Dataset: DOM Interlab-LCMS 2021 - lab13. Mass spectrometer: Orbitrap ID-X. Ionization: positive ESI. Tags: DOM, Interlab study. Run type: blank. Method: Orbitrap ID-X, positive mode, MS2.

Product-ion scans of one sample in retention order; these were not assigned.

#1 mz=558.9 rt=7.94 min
89.1 10
133.2 5
173.5 28
176.7 4
215.3 100
216.3 13
259.4 13
260.4 4
303.5 15
347.6 7
523.8 15
524.8 11
541.9 7
558.9 9

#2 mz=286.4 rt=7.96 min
57.2 1
61.4 2
103.3 2
158.2 100
159.2 2
173.5 5
212.3 19
214.3 8
222.2 2
230.3 2
230.3 49
268.4 3
268.5 2
286.4 69

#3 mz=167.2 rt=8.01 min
57.0 10
57.1 1
85.0 100
91.5 1
103.1 18
103.2 1
107.2 2
121.1 8
126.1 16
144.1 13
149.2 2
162.2 3
167.2 4
167.3 2

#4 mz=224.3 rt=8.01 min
57.0 6
58.1 15
60.1 8
79.1 18
91.1 11
93.2 62
98.1 7
114.1 66
121.2 28
132.1 11
142.1 36
160.1 16
165.2 44
224.4 100

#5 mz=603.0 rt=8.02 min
89.1 18
133.2 10
173.5 18
215.3 100
216.3 11
259.4 18
303.5 12
304.5 5
342.4 5
347.6 5
557.9 4
567.9 15
585.9 9
603.0 14

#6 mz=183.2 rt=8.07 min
57.0 16
60.0 20
73.0 26
91.0 11
95.2 10
114.1 100
119.1 59
123.2 19
132.1 46
142.1 14
142.1 50
155.1 38
160.1 16
183.2 12

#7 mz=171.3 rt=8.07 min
51.9 3
55.1 36
70.1 5
72.1 99
72.8 3
83.2 19
89.2 58
119.9 3
129.5 3
130.3 3
131.1 5
149.1 3
160.9 3
171.3 100

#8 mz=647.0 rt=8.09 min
83.8 5
89.1 17
133.2 15
173.5 46
215.3 100
216.3 7
240.9 5
259.4 18
303.5 15
347.5 9
612.0 19
630.0 5
644.1 5
647.0 23

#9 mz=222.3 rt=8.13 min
58.1 60
59.1 10
91.1 38
112.1 18
113.1 10
118.2 13
119.2 44
135.2 39
140.1 9
158.1 11
163.2 24
173.5 15
178.3 42
222.3 100

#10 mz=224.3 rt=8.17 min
85.0 100
93.2 36
94.2 43
114.1 31
117.1 26
118.1 67
122.2 24
140.1 23
141.1 39
144.1 28
162.1 31
162.2 45
166.2 33
185.2 26

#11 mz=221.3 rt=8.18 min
57.0 8
98.1 4
120.2 27
134.1 6
150.2 5
157.2 4
158.1 6
161.3 5
173.5 8
173.5 8
177.2 18
180.3 5
221.3 100
221.4 10

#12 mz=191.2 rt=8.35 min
59.1 7
86.7 6
91.1 7
91.8 6
96.2 7
106.1 100
109.0 12
115.3 7
131.2 8
150.1 29
166.7 6
173.5 17
186.8 7
191.3 10
